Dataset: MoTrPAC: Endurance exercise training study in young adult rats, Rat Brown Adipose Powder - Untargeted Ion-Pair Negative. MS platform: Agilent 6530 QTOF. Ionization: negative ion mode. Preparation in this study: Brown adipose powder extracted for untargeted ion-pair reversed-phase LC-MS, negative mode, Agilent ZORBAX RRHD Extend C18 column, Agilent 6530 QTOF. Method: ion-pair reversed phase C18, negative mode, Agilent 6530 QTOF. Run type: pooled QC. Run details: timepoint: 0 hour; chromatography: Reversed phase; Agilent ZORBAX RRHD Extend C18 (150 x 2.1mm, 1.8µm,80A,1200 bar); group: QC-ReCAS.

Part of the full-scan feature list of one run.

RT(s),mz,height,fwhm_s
938,923.525,2.5e3,28
938,886.193,1.9e3,5
938,576.376,1.9e3,109
939,656.314,7.6e3,5
939,826.270,6.7e3,9
939,547.278,4.9e3,7
939,650.370,3.9e3,13
939,1081.201,3.6e3,7
939,802.211,3.1e3,7
939,636.384,2.7e3,7
939,972.165,2.5e3,6
939,1166.181,2.4e3,6
939,873.555,2.3e3,5
939,653.341,1.8e3,5
940,911.245,5.8e3,9
940,717.234,4.1e3,7
940,632.258,3.9e3,6
940,534.166,3.1e3,5
940,765.275,2.5e3,5
940,739.418,2.4e3,7
940,800.581,2.4e3,6
940,533.397,2.2e3,6
940,323.220,2.0e3,5
940,801.588,2.0e3,6
940,1057.145,2.0e3,5
940,835.049,1.9e3,16
940,887.189,1.8e3,7
940,750.640,1.8e3,4
941,748.437,6.1e3,5
941,965.679,5.7e3,4
941,609.525,5.7e3,7
941,745.461,5.2e3,4
941,774.565,5.0e3,6
941,531.192,4.5e3,6
941,379.159,4.4e3,6
941,680.296,4.0e3,6
941,996.224,3.7e3,8
941,751.411,2.9e3,6
941,525.242,2.4e3,8
941,521.457,2.4e3,6
941,543.439,2.3e3,5
941,422.176,2.3e3,6
941,833.413,2.2e3,4
941,968.658,2.2e3,4
941,616.170,2.1e3,4
941,947.867,1.8e3,7
942,528.217,4.0e3,7
942,678.394,2.5e3,13
942,291.234,2.3e3,7
942,530.421,2.0e3,5
943,458.169,2.7e3,9
943,868.064,2.5e3,29
943,749.387,2.1e3,11
943,818.485,2.0e3,40
943,568.316,1.8e3,39
944,1122.997,2.7e3,26
944,634.371,1.8e3,10
944,981.523,1.8e3,15
945,681.487,6.4e3,5
945,496.231,3.7e3,5
945,648.354,3.1e3,5
945,798.275,2.3e3,6
945,713.297,2.1e3,7
945,883.252,1.8e3,6
946,852.612,7.5e3,5
946,540.368,5.9e3,6
946,706.312,4.1e3,6
946,511.161,3.6e3,6
946,802.596,2.9e3,6
946,769.429,2.8e3,8
946,384.312,2.5e3,5
946,628.321,2.2e3,7
946,499.204,2.2e3,6
946,493.255,2.0e3,4
946,791.290,2.0e3,5
946,674.402,2.0e3,12
946,905.516,2.0e3,18
947,664.383,3.4e3,8
948,1180.197,5.7e3,7
948,771.443,3.4e3,7
948,667.359,3.1e3,6
948,1108.715,2.7e3,4
948,495.302,2.6e3,73
949,790.595,3.4e3,6
949,434.215,2.0e3,4
950,231.944,4.8e3,37
950,472.245,2.8e3,5
950,449.145,2.2e3,4
951,1166.697,6.3e3,26
951,566.382,4.5e3,7
951,665.095,2.0e3,32
952,317.249,6.4e3,6
952,610.373,5.7e3,8
952,578.348,2.8e3,6
952,802.487,2.8e3,17
952,596.356,2.8e3,8
952,953.041,2.7e3,30
952,695.352,2.1e3,6
952,824.292,1.8e3,7
952,1075.968,1.8e3,8
953,494.300,5.3e3,166
953,701.401,5.0e3,6
953,965.528,2.9e3,16
953,1038.019,2.7e3,30
953,698.425,2.5e3,4
953,651.079,2.4e3,34
953,1055.327,2.0e3,6
953,602.351,2.0e3,5
954,712.441,5.2e3,6
954,800.394,4.0e3,6
954,450.300,3.1e3,5
954,680.415,2.7e3,10
954,885.370,2.6e3,6
954,970.349,2.0e3,5
954,800.472,2.0e3,22
954,666.400,1.9e3,11
954,390.001,1.8e3,8
955,250.145,4.3e3,6
955,736.057,2.6e3,32
955,566.102,2.5e3,35
955,683.390,2.0e3,6
956,552.352,7.6e3,7
956,316.921,5.8e3,33
956,949.533,3.3e3,11
956,633.486,2.5e3,7
956,487.160,2.4e3,4
956,829.266,2.1e3,4
956,744.290,2.0e3,4
956,821.034,2.0e3,32
956,908.532,1.8e3,15
957,283.265,6.6e3,17
957,905.198,5.0e3,4
957,990.176,4.2e3,5
957,1075.152,3.0e3,4
957,1160.129,2.9e3,4
957,491.322,2.1e3,17
957,560.334,1.9e3,41
958,562.313,6.2e3,5
958,828.612,5.7e3,9
958,543.309,2.6e3,8
959,389.309,7.9e3,7
959,1088.650,5.8e3,5
959,562.358,4.1e3,9
959,1173.628,2.9e3,5
960,568.362,5.3e3,8
960,835.549,4.9e3,6
960,143.991,3.9e3,26
960,437.268,2.3e3,10
960,441.249,1.9e3,5
961,834.531,3.9e3,7
961,749.359,3.8e3,7
961,848.548,3.3e3,7
961,1190.720,2.6e3,5
961,820.518,1.9e3,12
961,746.386,1.9e3,7
962,293.249,6.4e3,7
962,752.332,3.9e3,11
962,558.333,2.9e3,6
962,878.628,2.3e3,4
964,425.188,7.8e3,8
964,1056.819,6.2e3,5
964,945.578,4.6e3,6
964,584.473,3.0e3,5
964,942.601,3.0e3,5
964,1138.822,2.5e3,4
964,398.178,2.2e3,7
964,837.311,2.2e3,9
964,923.865,1.8e3,7
965,697.462,5.4e3,4
965,504.217,4.7e3,7
965,893.681,4.2e3,5
965,948.552,3.6e3,7
965,700.437,3.4e3,6
965,501.242,3.3e3,5
965,594.388,3.2e3,3
965,507.191,2.8e3,8
965,630.387,2.7e3,7
965,355.158,2.3e3,6
965,510.166,1.9e3,6
966,1051.518,2.0e3,14
967,434.169,3.0e3,8
967,608.393,2.8e3,7
968,611.369,5.0e3,7
968,479.374,2.5e3,5
968,874.512,1.8e3,14
969,907.531,4.0e3,6
969,604.364,2.5e3,8
969,709.407,2.5e3,6
969,528.476,2.1e3,4
970,889.586,3.7e3,10
971,886.614,5.0e3,7
971,612.547,2.8e3,10
971,527.259,2.7e3,8
971,613.527,2.6e3,5
971,732.453,2.5e3,9
971,460.185,2.2e3,11
971,854.629,1.9e3,4
971,720.480,1.8e3,5
972,971.727,7.1e3,5
972,752.467,6.7e3,6
